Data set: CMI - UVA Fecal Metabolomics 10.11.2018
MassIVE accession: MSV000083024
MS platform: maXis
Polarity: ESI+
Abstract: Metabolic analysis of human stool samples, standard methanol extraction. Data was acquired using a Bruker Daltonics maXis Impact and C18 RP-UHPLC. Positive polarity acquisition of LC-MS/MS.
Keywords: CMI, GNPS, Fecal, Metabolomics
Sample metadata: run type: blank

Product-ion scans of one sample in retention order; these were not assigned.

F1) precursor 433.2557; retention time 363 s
| m/z | rel. int. |
|---|---|
| 433.2552 | 100 |
| 80.9475 | 25 |
| 396.8009 | 12 |
| 275.1516 | 10 |
| 431.7124 | 10 |
| 163.1116 | 9 |
| 177.1098 | 8 |
| 156.9801 | 8 |
| 386.1599 | 8 |
| 212.8265 | 7 |
| 252.9322 | 7 |
| 388.6911 | 7 |
| 293.0199 | 7 |
| 368.2040 | 6 |
| 125.0230 | 6 |
| 211.0457 | 6 |
| 266.9700 | 6 |
| 111.0801 | 6 |

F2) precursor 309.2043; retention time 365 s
| m/z | rel. int. |
|---|---|
| 309.2069 | 100 |
| 248.9848 | 18 |
| 190.9929 | 17 |
| 94.0322 | 16 |
| 219.1020 | 14 |
| 136.9563 | 13 |
| 118.9166 | 13 |
| 92.9010 | 13 |
| 303.1901 | 13 |
| 165.0848 | 12 |
| 117.0920 | 12 |
| 213.0103 | 12 |
| 257.1928 | 12 |
| 202.8732 | 12 |
| 218.8702 | 11 |
| 307.0951 | 11 |
| 80.9470 | 11 |
| 234.9842 | 11 |

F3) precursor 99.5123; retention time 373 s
| m/z | rel. int. |
|---|---|
| 88.0030 | 100 |
| 97.0102 | 65 |
| 78.0012 | 22 |
| 94.0281 | 20 |
| 96.0083 | 18 |
| 76.0168 | 16 |
| 98.0081 | 16 |
| 85.0221 | 15 |

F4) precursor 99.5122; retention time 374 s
| m/z | rel. int. |
|---|---|
| 97.0095 | 100 |
| 87.0037 | 45 |
| 88.0061 | 26 |
| 98.0061 | 17 |
| 89.9767 | 15 |
| 78.9804 | 12 |
| 97.0303 | 12 |
| 92.0068 | 11 |

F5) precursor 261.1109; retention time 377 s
| m/z | rel. int. |
|---|---|
| 261.1143 | 100 |
| 221.1528 | 25 |
| 133.9755 | 21 |
| 235.1693 | 21 |
| 109.0650 | 20 |
| 128.9918 | 20 |
| 168.9285 | 19 |
| 128.9511 | 19 |
| 149.0152 | 18 |
| 80.9402 | 17 |
| 81.0681 | 15 |
| 194.9564 | 15 |
| 132.9643 | 15 |
| 178.9941 | 14 |
| 227.1322 | 14 |
| 114.9791 | 12 |
| 168.0056 | 12 |
| 230.0163 | 12 |

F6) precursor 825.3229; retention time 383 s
| m/z | rel. int. |
|---|---|
| 511.2095 | 100 |
| 512.2106 | 40 |
| 337.1049 | 18 |
| 514.2055 | 4 |
| 263.1299 | 3 |
| 391.1448 | 3 |
| 498.8019 | 3 |
| 772.7822 | 3 |
| 136.9156 | 2 |
| 491.2192 | 2 |
| 511.9912 | 2 |
| 201.0452 | 2 |
| 511.3480 | 2 |
| 776.5851 | 2 |
| 105.0662 | 2 |
| 442.8996 | 2 |
| 513.2525 | 2 |
| 653.6908 | 2 |

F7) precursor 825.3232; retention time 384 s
| m/z | rel. int. |
|---|---|
| 511.2104 | 100 |
| 512.2159 | 31 |
| 337.1077 | 23 |
| 513.2187 | 6 |
| 338.1051 | 5 |
| 602.6907 | 4 |
| 511.1564 | 3 |
| 265.0478 | 3 |
| 652.5825 | 3 |
| 229.9438 | 3 |
| 259.9615 | 3 |
| 605.0317 | 3 |
| 512.0781 | 3 |
| 82.9445 | 3 |
| 160.9567 | 3 |
| 236.9861 | 3 |
| 302.2733 | 3 |
| 337.0001 | 3 |

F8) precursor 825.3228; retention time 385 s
| m/z | rel. int. |
|---|---|
| 511.2097 | 100 |
| 512.2120 | 48 |
| 337.1068 | 14 |
| 513.2183 | 12 |
| 727.1187 | 6 |
| 391.1406 | 5 |
| 397.3982 | 5 |
| 240.8421 | 5 |
| 298.2811 | 5 |
| 388.9339 | 5 |
| 358.1075 | 5 |
| 514.2399 | 5 |
| 455.0024 | 4 |
| 639.5029 | 4 |
| 753.0882 | 4 |
| 713.6987 | 4 |
| 398.0281 | 4 |
| 186.9715 | 4 |

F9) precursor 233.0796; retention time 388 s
| m/z | rel. int. |
|---|---|
| 115.9628 | 100 |
| 123.0844 | 82 |
| 222.9939 | 70 |
| 84.9606 | 66 |
| 225.0540 | 63 |
| 203.1338 | 61 |
| 221.1461 | 60 |
| 181.0423 | 55 |
| 226.9827 | 52 |
| 144.0796 | 51 |
| 186.0324 | 51 |
| 175.0433 | 49 |
| 199.0036 | 49 |
| 206.9755 | 49 |
| 179.0075 | 45 |
| 172.9318 | 43 |
| 191.9642 | 42 |
| 105.0293 | 40 |

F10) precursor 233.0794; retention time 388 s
| m/z | rel. int. |
|---|---|
| 233.0816 | 100 |
| 149.9390 | 17 |
| 191.9759 | 12 |
| 159.9833 | 11 |
| 191.0967 | 10 |
| 209.9628 | 10 |
| 194.9489 | 10 |
| 109.9290 | 9 |
| 186.0987 | 9 |
| 77.0042 | 8 |
| 119.0828 | 8 |
| 143.9619 | 8 |
| 159.1163 | 7 |
| 121.9462 | 7 |
| 155.9745 | 7 |
| 174.9799 | 6 |
| 136.9732 | 6 |
| 108.9793 | 5 |

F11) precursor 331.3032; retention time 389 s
| m/z | rel. int. |
|---|---|
| 149.0585 | 100 |
| 331.3045 | 31 |
| 149.0356 | 14 |
| 329.1565 | 14 |
| 150.0598 | 13 |
| 118.0766 | 13 |
| 82.0646 | 13 |
| 208.0100 | 12 |
| 91.0825 | 12 |
| 111.0345 | 12 |
| 284.9003 | 12 |
| 289.0240 | 12 |
| 97.9912 | 11 |
| 90.0458 | 11 |
| 329.2812 | 11 |
| 207.1308 | 10 |
| 84.9599 | 10 |
| 115.0564 | 9 |

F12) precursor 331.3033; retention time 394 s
| m/z | rel. int. |
|---|---|
| 149.0606 | 100 |
| 207.1239 | 25 |
| 105.0319 | 20 |
| 81.0666 | 19 |
| 113.0296 | 13 |
| 293.0403 | 13 |
| 107.0535 | 11 |
| 95.0857 | 11 |
| 171.1001 | 11 |
| 243.9455 | 11 |
| 296.1056 | 11 |
| 113.0773 | 10 |
| 209.8961 | 9 |
| 75.0245 | 9 |
| 327.8509 | 9 |
| 184.8871 | 8 |
| 267.9418 | 8 |
| 329.1407 | 8 |

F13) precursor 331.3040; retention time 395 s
| m/z | rel. int. |
|---|---|
| 149.0606 | 100 |
| 105.0320 | 17 |
| 218.8693 | 14 |
| 174.9194 | 10 |
| 150.0570 | 9 |
| 77.0047 | 9 |
| 85.1009 | 9 |
| 121.0678 | 9 |
| 83.0822 | 8 |
| 249.8930 | 7 |
| 109.1038 | 7 |
| 240.2365 | 6 |
| 267.9482 | 6 |
| 148.9205 | 6 |
| 234.8819 | 6 |
| 88.0007 | 6 |
| 329.1989 | 6 |
| 131.0885 | 5 |

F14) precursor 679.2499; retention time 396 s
| m/z | rel. int. |
|---|---|
| 365.1410 | 100 |
| 337.1119 | 26 |
| 463.7280 | 17 |
| 111.0913 | 16 |
| 131.0042 | 15 |
| 366.1397 | 13 |
| 367.1512 | 13 |
| 311.3230 | 12 |
| 591.5044 | 12 |
| 322.0176 | 11 |
| 337.0750 | 11 |
| 427.8366 | 11 |
| 432.9575 | 11 |
| 677.4296 | 11 |
| 199.0504 | 10 |
| 320.9274 | 10 |
| 335.2222 | 10 |
| 591.8937 | 10 |

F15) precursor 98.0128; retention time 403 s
| m/z | rel. int. |
|---|---|
| 88.0032 | 100 |
| 79.0158 | 24 |

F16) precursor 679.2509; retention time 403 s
| m/z | rel. int. |
|---|---|
| 365.1355 | 100 |
| 337.1066 | 17 |
| 188.0358 | 14 |
| 95.0837 | 13 |
| 677.4428 | 12 |
| 353.2659 | 12 |
| 123.0768 | 12 |
| 93.0075 | 11 |
| 228.0022 | 10 |
| 153.9692 | 10 |
| 366.1387 | 10 |
| 121.0678 | 9 |
| 150.0321 | 9 |
| 292.3031 | 9 |
| 437.8230 | 9 |
| 370.2978 | 9 |
| 191.8643 | 9 |
| 269.1020 | 9 |

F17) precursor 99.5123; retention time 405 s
| m/z | rel. int. |
|---|---|
| 97.0090 | 100 |
| 88.0031 | 62 |
| 98.0082 | 32 |
| 78.9967 | 16 |
| 83.9962 | 10 |
| 90.0047 | 10 |
| 97.0328 | 9 |
| 89.0019 | 9 |
| 87.0043 | 8 |
| 77.9980 | 8 |

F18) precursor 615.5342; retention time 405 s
| m/z | rel. int. |
|---|---|
| 615.5369 | 100 |
| 268.9904 | 15 |
| 410.3979 | 14 |
| 325.1238 | 13 |
| 582.2172 | 12 |
| 292.1018 | 12 |
| 245.1134 | 10 |
| 230.8218 | 9 |
| 117.0668 | 9 |
| 263.0422 | 9 |
| 181.0804 | 8 |
| 245.9322 | 8 |
| 365.2334 | 8 |
| 141.0477 | 8 |
| 204.8759 | 8 |
| 355.0809 | 8 |
| 132.9465 | 7 |
| 180.1013 | 7 |

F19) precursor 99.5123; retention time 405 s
| m/z | rel. int. |
|---|---|
| 97.0097 | 100 |
| 88.0047 | 52 |
| 78.9982 | 47 |
| 98.0076 | 34 |
| 86.9977 | 11 |
| 96.0098 | 10 |
| 83.9951 | 9 |
| 82.9322 | 8 |
| 93.0034 | 8 |
| 93.9988 | 7 |

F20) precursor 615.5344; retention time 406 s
| m/z | rel. int. |
|---|---|
| 615.5363 | 100 |
| 333.2759 | 18 |
| 558.1464 | 17 |
| 167.1889 | 14 |
| 165.1393 | 13 |
| 297.1438 | 12 |
| 393.9857 | 12 |
| 259.9719 | 11 |
| 189.9578 | 11 |
| 236.0667 | 11 |
| 309.2036 | 11 |
| 247.9255 | 10 |
| 305.2389 | 10 |
| 388.2501 | 10 |
| 570.1079 | 10 |
| 123.1173 | 10 |
| 267.9901 | 10 |
| 381.1007 | 10 |

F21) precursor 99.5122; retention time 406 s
| m/z | rel. int. |
|---|---|
| 97.0093 | 100 |
| 88.0042 | 33 |
| 98.0081 | 33 |
| 97.0303 | 15 |
| 89.0038 | 8 |
| 81.0576 | 7 |
| 95.0229 | 6 |
| 97.9877 | 5 |

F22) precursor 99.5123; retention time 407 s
| m/z | rel. int. |
|---|---|
| 97.0098 | 100 |
| 88.0055 | 32 |
| 98.0077 | 20 |
| 87.0050 | 14 |
| 78.9985 | 13 |
| 94.0267 | 13 |
| 96.0111 | 8 |
| 85.0200 | 7 |
| 89.0037 | 4 |

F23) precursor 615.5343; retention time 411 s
| m/z | rel. int. |
|---|---|
| 615.5396 | 100 |
| 194.8671 | 10 |
| 337.1087 | 10 |
| 131.9609 | 9 |
| 278.0281 | 9 |
| 196.0907 | 9 |
| 494.0170 | 8 |
| 317.8009 | 8 |
| 189.0473 | 7 |
| 311.2030 | 7 |
| 320.0370 | 7 |
| 325.8095 | 7 |
| 373.9072 | 7 |
| 82.9438 | 7 |
| 333.2768 | 7 |
| 356.0794 | 7 |
| 276.8576 | 7 |
| 334.2815 | 7 |

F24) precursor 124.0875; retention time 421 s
| m/z | rel. int. |
|---|---|
| 124.0845 | 100 |
| 81.0701 | 12 |
| 116.9741 | 12 |
| 96.0542 | 10 |
| 115.9604 | 7 |

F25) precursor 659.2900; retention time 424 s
| m/z | rel. int. |
|---|---|
| 659.2886 | 100 |
| 303.1654 | 6 |
| 351.7266 | 6 |
| 574.2323 | 6 |
| 467.3227 | 5 |
| 628.1611 | 5 |
| 137.0947 | 5 |
| 175.0175 | 5 |
| 282.2775 | 5 |
| 202.0002 | 5 |
| 245.1085 | 5 |
| 220.9100 | 4 |
| 531.0100 | 4 |
| 591.9633 | 4 |
| 123.0819 | 4 |
| 178.9895 | 4 |
| 582.2133 | 4 |
| 395.3498 | 4 |

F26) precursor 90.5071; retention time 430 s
| m/z | rel. int. |
|---|---|
| 88.0044 | 100 |
| 89.0007 | 79 |

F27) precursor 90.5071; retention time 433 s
| m/z | rel. int. |
|---|---|
| 88.0037 | 100 |
| 89.0030 | 38 |
| 78.9986 | 38 |
| 79.9962 | 18 |
| 78.0018 | 7 |
| 83.9980 | 6 |

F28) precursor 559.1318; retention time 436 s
| m/z | rel. int. |
|---|---|
| 559.1349 | 100 |
| 373.1076 | 10 |
| 357.0715 | 10 |
| 227.0369 | 8 |
| 207.0322 | 7 |
| 225.0468 | 7 |
| 287.0209 | 5 |
| 269.0051 | 4 |
| 294.1533 | 4 |
| 355.0703 | 4 |
| 279.9029 | 4 |
| 169.0507 | 4 |
| 365.7409 | 4 |
| 301.0633 | 4 |
| 270.9734 | 3 |
| 510.6648 | 3 |
| 299.0790 | 3 |
| 221.1366 | 3 |

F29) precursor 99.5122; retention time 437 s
| m/z | rel. int. |
|---|---|
| 97.0090 | 100 |
| 88.0050 | 47 |
| 78.9993 | 31 |
| 98.0080 | 20 |
| 89.0005 | 12 |
| 87.0017 | 7 |
| 86.0174 | 6 |
| 79.9613 | 6 |
| 79.9966 | 4 |

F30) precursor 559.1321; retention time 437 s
| m/z | rel. int. |
|---|---|
| 559.1318 | 100 |
| 297.0829 | 12 |
| 357.0706 | 11 |
| 416.6960 | 10 |
| 195.1058 | 9 |
| 229.0053 | 9 |
| 282.0522 | 9 |
| 159.0651 | 8 |
| 225.0632 | 7 |
| 139.0761 | 7 |
| 165.0749 | 7 |
| 223.0611 | 7 |
| 300.2871 | 7 |
| 549.6051 | 7 |
| 241.9167 | 6 |
| 357.0344 | 6 |
| 299.0573 | 6 |
| 493.1447 | 6 |

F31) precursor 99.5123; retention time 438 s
| m/z | rel. int. |
|---|---|
| 97.0095 | 100 |
| 88.0041 | 64 |
| 78.9982 | 20 |
| 89.0023 | 13 |
| 98.0070 | 6 |
| 83.9966 | 6 |
| 87.9706 | 6 |
| 84.9464 | 5 |

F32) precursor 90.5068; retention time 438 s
| m/z | rel. int. |
|---|---|
| 88.0000 | 100 |
| 88.9996 | 92 |
| 78.9999 | 61 |
| 78.9303 | 29 |

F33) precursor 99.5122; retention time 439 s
| m/z | rel. int. |
|---|---|
| 97.0094 | 100 |
| 88.0039 | 56 |
| 98.0049 | 20 |
| 78.9983 | 7 |
| 89.0020 | 5 |
| 78.9827 | 4 |
| 93.0028 | 4 |
| 85.0240 | 3 |
| 84.9461 | 2 |

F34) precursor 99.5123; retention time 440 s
| m/z | rel. int. |
|---|---|
| 97.0095 | 100 |
| 98.0069 | 44 |
| 88.0044 | 35 |
| 78.9978 | 11 |
| 89.0011 | 10 |
| 83.9952 | 5 |
| 93.0017 | 4 |
| 96.9893 | 4 |
| 83.0842 | 3 |

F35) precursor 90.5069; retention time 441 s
| m/z | rel. int. |
|---|---|
| 88.0040 | 100 |
| 78.9972 | 18 |

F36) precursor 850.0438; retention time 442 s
| m/z | rel. int. |
|---|---|
| 807.9957 | 100 |
| 348.9755 | 18 |
| 175.9894 | 17 |
| 227.9232 | 17 |
| 742.5748 | 16 |
| 657.9835 | 16 |
| 151.9448 | 13 |
| 543.9602 | 12 |
| 676.9758 | 11 |
| 745.4545 | 11 |
| 675.9753 | 11 |
| 182.9726 | 11 |
| 675.9341 | 11 |
| 261.1152 | 10 |
| 156.9799 | 10 |
| 193.0870 | 10 |
| 414.9517 | 10 |
| 218.0069 | 9 |

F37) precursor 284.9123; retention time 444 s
| m/z | rel. int. |
|---|---|
| 279.9070 | 100 |
| 261.8940 | 80 |
| 192.8723 | 55 |
| 210.8829 | 44 |
| 115.9640 | 38 |
| 204.0372 | 38 |
| 212.8874 | 32 |
| 253.9062 | 32 |
| 243.8862 | 30 |
| 151.1505 | 27 |
| 228.8856 | 27 |
| 161.0940 | 24 |
| 137.0580 | 24 |
| 232.8736 | 23 |
| 266.2831 | 23 |
| 117.9751 | 23 |
| 166.9852 | 22 |
| 263.8893 | 22 |

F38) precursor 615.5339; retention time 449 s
| m/z | rel. int. |
|---|---|
| 615.5347 | 100 |
| 264.2648 | 4 |
| 337.1117 | 2 |
| 333.2709 | 2 |
| 125.0978 | 2 |
| 164.9594 | 2 |
| 239.1162 | 2 |
| 299.0997 | 2 |
| 275.9190 | 2 |
| 251.0980 | 2 |
| 223.0604 | 1 |
| 271.1366 | 1 |
| 517.6318 | 1 |
| 580.8212 | 1 |
| 105.0694 | 1 |
| 179.0318 | 1 |
| 481.7538 | 1 |
| 196.0596 | 1 |

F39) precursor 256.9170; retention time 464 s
| m/z | rel. int. |
|---|---|
| 233.9061 | 100 |
| 251.9052 | 47 |
| 115.9637 | 33 |
| 117.9601 | 17 |
| 117.9748 | 16 |
| 78.9991 | 15 |
| 121.1027 | 15 |
| 217.8864 | 15 |
| 83.0210 | 15 |
| 137.0945 | 14 |
| 212.1495 | 14 |
| 77.0051 | 14 |
| 174.0560 | 14 |
| 192.8738 | 13 |
| 156.8849 | 12 |
| 193.8798 | 12 |
| 88.0704 | 12 |
| 234.9024 | 11 |

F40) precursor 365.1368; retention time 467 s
| m/z | rel. int. |
|---|---|
| 365.1398 | 100 |
| 142.9913 | 5 |
| 206.1309 | 4 |
| 243.1058 | 4 |
| 97.0633 | 4 |
| 148.0187 | 4 |
| 299.8949 | 3 |
| 121.1052 | 3 |
| 207.0423 | 3 |
| 339.1995 | 3 |
| 184.9543 | 3 |
| 205.0314 | 3 |
| 206.0602 | 3 |
| 275.0870 | 3 |
| 109.0987 | 3 |
| 363.2189 | 3 |
| 363.2536 | 2 |
| 167.0413 | 2 |

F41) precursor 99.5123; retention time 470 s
| m/z | rel. int. |
|---|---|
| 97.0094 | 100 |
| 88.0035 | 40 |
| 98.0069 | 27 |
| 78.9986 | 9 |
| 89.0022 | 6 |
| 88.0599 | 4 |
| 82.0655 | 3 |
| 84.9441 | 3 |

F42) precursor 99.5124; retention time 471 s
| m/z | rel. int. |
|---|---|
| 97.0097 | 100 |
| 88.0036 | 46 |
| 98.0076 | 11 |
| 87.9841 | 10 |
| 78.9986 | 6 |
| 92.9459 | 4 |
| 80.9393 | 3 |
| 97.9815 | 3 |

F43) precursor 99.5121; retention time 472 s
| m/z | rel. int. |
|---|---|
| 97.0092 | 100 |
| 88.0040 | 35 |
| 98.0068 | 22 |
| 78.9986 | 7 |
| 89.0030 | 7 |
| 88.0482 | 4 |
| 96.9878 | 3 |
| 87.0026 | 3 |
| 81.0547 | 3 |
| 91.0005 | 3 |

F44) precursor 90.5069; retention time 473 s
| m/z | rel. int. |
|---|---|
| 88.0048 | 100 |
| 83.9956 | 19 |
| 89.0027 | 11 |
| 84.9433 | 5 |
| 84.0648 | 3 |

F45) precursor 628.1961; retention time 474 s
| m/z | rel. int. |
|---|---|
| 371.1020 | 100 |
| 266.9987 | 74 |
| 207.0344 | 66 |
| 355.0750 | 52 |
| 223.0671 | 47 |
| 299.0643 | 46 |
| 264.2680 | 45 |
| 225.0438 | 42 |
| 285.0093 | 41 |
| 372.1043 | 35 |
| 356.0680 | 29 |
| 282.0544 | 29 |
| 297.0845 | 23 |
| 283.0340 | 22 |
| 281.0511 | 20 |
| 429.0865 | 20 |
| 265.0138 | 19 |
| 149.0453 | 18 |

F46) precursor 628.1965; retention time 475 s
| m/z | rel. int. |
|---|---|
| 371.1021 | 100 |
| 264.2666 | 88 |
| 355.0708 | 83 |
| 223.0662 | 78 |
| 299.0616 | 67 |
| 225.0449 | 65 |
| 372.1002 | 39 |
| 429.0781 | 29 |
| 311.2928 | 27 |
| 282.2820 | 27 |
| 357.0613 | 27 |
| 266.9997 | 26 |
| 227.0370 | 25 |
| 297.0738 | 24 |
| 224.0660 | 23 |
| 361.0316 | 23 |
| 285.0059 | 20 |
| 360.0342 | 19 |

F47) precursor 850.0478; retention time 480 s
| m/z | rel. int. |
|---|---|
| 807.9977 | 100 |
| 809.0086 | 22 |
| 563.9646 | 15 |
| 337.1024 | 15 |
| 227.9276 | 12 |
| 264.2727 | 11 |
| 265.2758 | 9 |
| 295.8454 | 9 |
| 847.6553 | 9 |
| 349.0050 | 9 |
| 183.0137 | 8 |
| 362.9201 | 8 |
| 299.9348 | 8 |
| 503.9323 | 8 |
| 694.0009 | 8 |
| 198.0145 | 8 |
| 248.0146 | 8 |
| 315.2599 | 8 |

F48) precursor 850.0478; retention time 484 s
| m/z | rel. int. |
|---|---|
| 807.9992 | 100 |
| 563.9686 | 11 |
| 809.0017 | 10 |
| 317.9395 | 10 |
| 195.1854 | 9 |
| 227.9271 | 7 |
| 337.1034 | 7 |
| 174.9761 | 7 |
| 338.1043 | 7 |
| 850.0370 | 7 |
| 265.2531 | 7 |
| 320.9180 | 6 |
| 683.6448 | 6 |
| 245.9471 | 6 |
| 285.0138 | 6 |
| 523.9547 | 6 |
| 202.0296 | 6 |
| 543.9528 | 6 |

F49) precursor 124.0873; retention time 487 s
| m/z | rel. int. |
|---|---|
| 124.0878 | 100 |
| 116.9741 | 17 |

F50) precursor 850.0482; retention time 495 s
| m/z | rel. int. |
|---|---|
| 808.0056 | 100 |
| 615.5352 | 26 |
| 227.9264 | 21 |
| 245.9327 | 16 |
| 265.2571 | 16 |
| 337.1087 | 14 |
| 850.0543 | 14 |
| 809.0188 | 12 |
| 233.1919 | 12 |
| 543.9828 | 11 |
| 207.2100 | 11 |
| 184.0725 | 11 |
| 675.9832 | 11 |
| 684.7510 | 11 |
| 152.0889 | 10 |
| 185.9494 | 10 |
| 287.9987 | 10 |
| 215.9733 | 10 |

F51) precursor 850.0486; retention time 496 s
| m/z | rel. int. |
|---|---|
| 808.0006 | 100 |
| 809.0048 | 24 |
| 245.9398 | 24 |
| 317.9390 | 18 |
| 246.9237 | 16 |
| 675.9741 | 14 |
| 810.0051 | 13 |
| 228.9114 | 11 |
| 229.9153 | 10 |
| 402.2676 | 10 |
| 431.9575 | 10 |
| 283.2684 | 9 |
| 243.9473 | 9 |
| 319.9374 | 9 |
| 337.1191 | 9 |
| 850.0435 | 8 |
| 227.9256 | 8 |
| 132.0634 | 8 |

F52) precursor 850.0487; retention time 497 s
| m/z | rel. int. |
|---|---|
| 808.0041 | 100 |
| 808.9987 | 23 |
| 245.9385 | 22 |
| 248.9199 | 17 |
| 164.9569 | 16 |
| 271.9533 | 16 |
| 246.9207 | 14 |
| 167.9382 | 12 |
| 228.9109 | 12 |
| 253.1320 | 12 |
| 756.1542 | 12 |
| 247.9370 | 11 |
| 445.4381 | 11 |
| 212.9178 | 11 |
| 291.1324 | 11 |
| 298.9205 | 11 |
| 226.1295 | 11 |
| 381.9723 | 11 |

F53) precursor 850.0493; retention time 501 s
| m/z | rel. int. |
|---|---|
| 808.0016 | 100 |
| 808.9928 | 23 |
| 283.2678 | 21 |
| 265.2525 | 13 |
| 337.1042 | 12 |
| 227.9236 | 11 |
| 850.0485 | 11 |
| 675.9901 | 9 |
| 655.9771 | 9 |
| 228.9086 | 8 |
| 563.9637 | 8 |
| 246.9220 | 7 |
| 264.2739 | 6 |
| 163.1520 | 6 |
| 615.5319 | 6 |
| 115.0776 | 6 |
| 245.9422 | 6 |
| 319.1604 | 5 |

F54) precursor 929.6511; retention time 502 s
| m/z | rel. int. |
|---|---|
| 337.1057 | 100 |
| 615.5369 | 40 |
| 616.5415 | 19 |
| 338.1055 | 10 |
| 365.1322 | 10 |
| 135.1189 | 7 |
| 615.4837 | 6 |
| 333.2683 | 6 |
| 280.2679 | 5 |
| 221.0877 | 5 |
| 849.6930 | 5 |
| 911.8060 | 4 |
| 157.9901 | 4 |
| 201.8734 | 4 |
| 247.2369 | 4 |
| 498.2299 | 4 |
| 617.4973 | 4 |
| 187.0558 | 4 |

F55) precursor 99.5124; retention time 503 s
| m/z | rel. int. |
|---|---|
| 97.0097 | 100 |
| 88.0040 | 50 |
| 78.9990 | 46 |
| 98.0072 | 15 |
| 89.0011 | 13 |
| 83.9961 | 12 |
| 86.9372 | 6 |
| 90.9378 | 4 |
| 97.1221 | 3 |

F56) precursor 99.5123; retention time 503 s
| m/z | rel. int. |
|---|---|
| 97.0093 | 100 |
| 88.0037 | 88 |
| 98.0079 | 48 |
| 78.9988 | 12 |
| 96.9860 | 9 |
| 84.9465 | 6 |
| 88.9998 | 6 |

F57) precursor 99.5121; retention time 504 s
| m/z | rel. int. |
|---|---|
| 97.0096 | 100 |
| 88.0036 | 60 |
| 98.0083 | 21 |
| 78.9990 | 15 |
| 84.9446 | 7 |
| 93.0070 | 6 |
| 97.9581 | 6 |
| 76.9257 | 5 |
| 83.9944 | 4 |

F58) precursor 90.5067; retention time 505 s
| m/z | rel. int. |
|---|---|
| 88.0034 | 100 |
| 75.9061 | 97 |
| 88.9966 | 53 |

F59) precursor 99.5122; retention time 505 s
| m/z | rel. int. |
|---|---|
| 97.0095 | 100 |
| 88.0050 | 64 |
| 89.0013 | 37 |
| 98.0059 | 25 |
| 78.9993 | 18 |
| 93.0028 | 11 |
| 91.0043 | 10 |
| 97.9529 | 6 |

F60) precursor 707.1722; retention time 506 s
| m/z | rel. int. |
|---|---|
| 707.1725 | 100 |
| 357.0686 | 27 |
| 118.0895 | 21 |
| 281.0463 | 18 |
| 371.0968 | 18 |
| 301.0566 | 16 |
| 299.0672 | 15 |
| 184.0739 | 15 |
| 355.0718 | 13 |
| 705.5605 | 10 |
| 692.6464 | 10 |
| 107.0825 | 10 |
| 190.9969 | 10 |
| 300.0616 | 9 |
| 288.9995 | 9 |
| 285.0283 | 9 |
| 150.0418 | 8 |
| 431.0932 | 8 |

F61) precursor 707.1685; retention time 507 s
| m/z | rel. int. |
|---|---|
| 707.1721 | 100 |
| 118.0841 | 20 |
| 373.1029 | 15 |
| 223.0653 | 14 |
| 299.0708 | 10 |
| 372.1056 | 10 |
| 365.1285 | 10 |
| 357.0722 | 10 |
| 355.0720 | 9 |
| 705.5615 | 9 |
| 225.0416 | 8 |
| 267.0006 | 7 |
| 227.0337 | 7 |
| 298.0833 | 7 |
| 366.1458 | 6 |
| 359.0398 | 6 |
| 431.0951 | 6 |
| 447.1167 | 6 |

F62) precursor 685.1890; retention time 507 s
| m/z | rel. int. |
|---|---|
| 355.0709 | 100 |
| 371.1042 | 93 |
| 285.0114 | 88 |
| 429.0921 | 72 |
| 359.0349 | 67 |
| 430.0943 | 61 |
| 149.0450 | 60 |
| 225.0424 | 60 |
| 299.0609 | 54 |
| 223.0654 | 53 |
| 167.0577 | 51 |
| 268.9844 | 36 |
| 360.0304 | 33 |
| 267.0020 | 31 |
| 301.0610 | 27 |
| 356.0736 | 26 |
| 300.0642 | 26 |
| 357.0612 | 25 |

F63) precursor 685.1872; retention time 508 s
| m/z | rel. int. |
|---|---|
| 355.0721 | 100 |
| 359.0262 | 83 |
| 429.0874 | 80 |
| 371.1031 | 73 |
| 223.0653 | 55 |
| 285.0108 | 55 |
| 225.0413 | 48 |
| 207.0362 | 48 |
| 299.0636 | 48 |
| 267.0025 | 41 |
| 356.0705 | 40 |
| 268.9755 | 39 |
| 361.0231 | 37 |
| 149.0470 | 36 |
| 167.0564 | 32 |
| 268.0032 | 31 |
| 226.0474 | 30 |
| 430.0856 | 29 |

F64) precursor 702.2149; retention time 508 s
| m/z | rel. int. |
|---|---|
| 299.0613 | 100 |
| 355.0693 | 81 |
| 429.0893 | 66 |
| 371.1021 | 65 |
| 223.0627 | 62 |
| 225.0432 | 57 |
| 227.0418 | 40 |
| 357.0736 | 37 |
| 445.1230 | 37 |
| 266.9991 | 32 |
| 207.0333 | 30 |
| 226.0459 | 30 |
| 265.0220 | 29 |
| 281.0518 | 28 |
| 356.0668 | 28 |
| 285.0089 | 28 |
| 372.1066 | 27 |
| 283.0345 | 26 |

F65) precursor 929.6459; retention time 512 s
| m/z | rel. int. |
|---|---|
| 337.1043 | 100 |
| 615.5323 | 75 |
| 338.1086 | 31 |
| 616.5333 | 22 |
| 365.1391 | 10 |
| 618.5457 | 6 |
| 365.1067 | 5 |
| 250.0486 | 5 |
| 337.2074 | 4 |
| 311.3007 | 4 |
| 191.8658 | 4 |
| 295.0170 | 4 |
| 767.6495 | 4 |
| 366.1490 | 4 |
| 219.1779 | 4 |
| 615.6132 | 4 |
| 178.9997 | 3 |
| 483.2773 | 3 |

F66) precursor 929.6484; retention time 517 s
| m/z | rel. int. |
|---|---|
| 337.1062 | 100 |
| 615.5316 | 81 |
| 616.5398 | 36 |
| 365.1370 | 22 |
| 617.5435 | 12 |
| 338.1093 | 9 |
| 927.7000 | 9 |
| 123.0391 | 5 |
| 337.1931 | 4 |
| 455.9732 | 4 |
| 614.5375 | 4 |
| 186.0805 | 3 |
| 200.0279 | 3 |
| 278.2246 | 3 |
| 194.1757 | 3 |
| 96.9197 | 3 |
| 493.3517 | 3 |
| 129.0432 | 3 |

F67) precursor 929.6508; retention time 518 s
| m/z | rel. int. |
|---|---|
| 337.1056 | 100 |
| 615.5321 | 72 |
| 616.5417 | 30 |
| 338.1114 | 22 |
| 365.1308 | 20 |
| 927.7039 | 9 |
| 366.1467 | 8 |
| 683.6528 | 6 |
| 295.1194 | 5 |
| 111.1162 | 5 |
| 848.6496 | 5 |
| 209.9761 | 5 |
| 287.0197 | 4 |
| 375.1562 | 4 |
| 334.2831 | 4 |
| 497.4109 | 4 |
| 745.5568 | 4 |
| 514.8160 | 4 |

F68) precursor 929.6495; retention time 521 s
| m/z | rel. int. |
|---|---|
| 337.1062 | 100 |
| 615.5316 | 69 |
| 616.5404 | 19 |
| 338.1104 | 17 |
| 365.1393 | 13 |
| 927.7330 | 7 |
| 617.5702 | 7 |
| 927.6978 | 7 |
| 339.1100 | 5 |
| 589.5203 | 4 |
| 490.2542 | 3 |
| 371.1686 | 3 |
| 273.0990 | 3 |
| 361.2863 | 3 |
| 337.1651 | 3 |
| 191.0720 | 3 |
| 820.2946 | 3 |
| 333.2813 | 2 |

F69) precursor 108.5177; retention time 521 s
| m/z | rel. int. |
|---|---|
| 97.0082 | 100 |
| 87.9985 | 52 |
| 98.0066 | 24 |

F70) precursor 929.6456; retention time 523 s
| m/z | rel. int. |
|---|---|
| 337.1051 | 100 |
| 615.5328 | 44 |
| 616.5342 | 25 |
| 365.1352 | 14 |
| 617.5461 | 8 |
| 338.1219 | 7 |
| 927.7125 | 5 |
| 265.2719 | 3 |
| 366.1480 | 3 |
| 615.4156 | 3 |
| 616.4551 | 3 |
| 144.9434 | 3 |
| 311.0015 | 3 |
| 616.8162 | 2 |
| 177.1120 | 2 |
| 370.1658 | 2 |
| 284.2197 | 2 |
| 177.1272 | 2 |

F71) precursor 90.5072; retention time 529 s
| m/z | rel. int. |
|---|---|
| 88.0038 | 100 |
| 89.0014 | 38 |
| 78.9984 | 24 |
| 83.9988 | 12 |

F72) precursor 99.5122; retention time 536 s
| m/z | rel. int. |
|---|---|
| 97.0096 | 100 |
| 78.9995 | 22 |
| 88.0043 | 22 |
| 98.0048 | 21 |
| 88.0353 | 11 |
| 89.0068 | 9 |
| 87.9844 | 8 |
| 94.9478 | 6 |

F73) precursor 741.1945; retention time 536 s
| m/z | rel. int. |
|---|---|
| 299.0605 | 100 |
| 149.0453 | 65 |
| 359.0310 | 50 |
| 281.0521 | 39 |
| 167.0541 | 33 |
| 239.0974 | 27 |
| 355.0737 | 26 |
| 225.0475 | 22 |
| 117.0896 | 22 |
| 415.0395 | 21 |
| 300.0645 | 20 |
| 503.1098 | 19 |
| 147.0663 | 18 |
| 360.0287 | 18 |
| 301.0604 | 17 |
| 361.0296 | 16 |
| 221.0850 | 16 |
| 326.9754 | 16 |

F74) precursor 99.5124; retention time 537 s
| m/z | rel. int. |
|---|---|
| 97.0095 | 100 |
| 88.0057 | 84 |
| 98.0100 | 26 |
| 94.9434 | 13 |
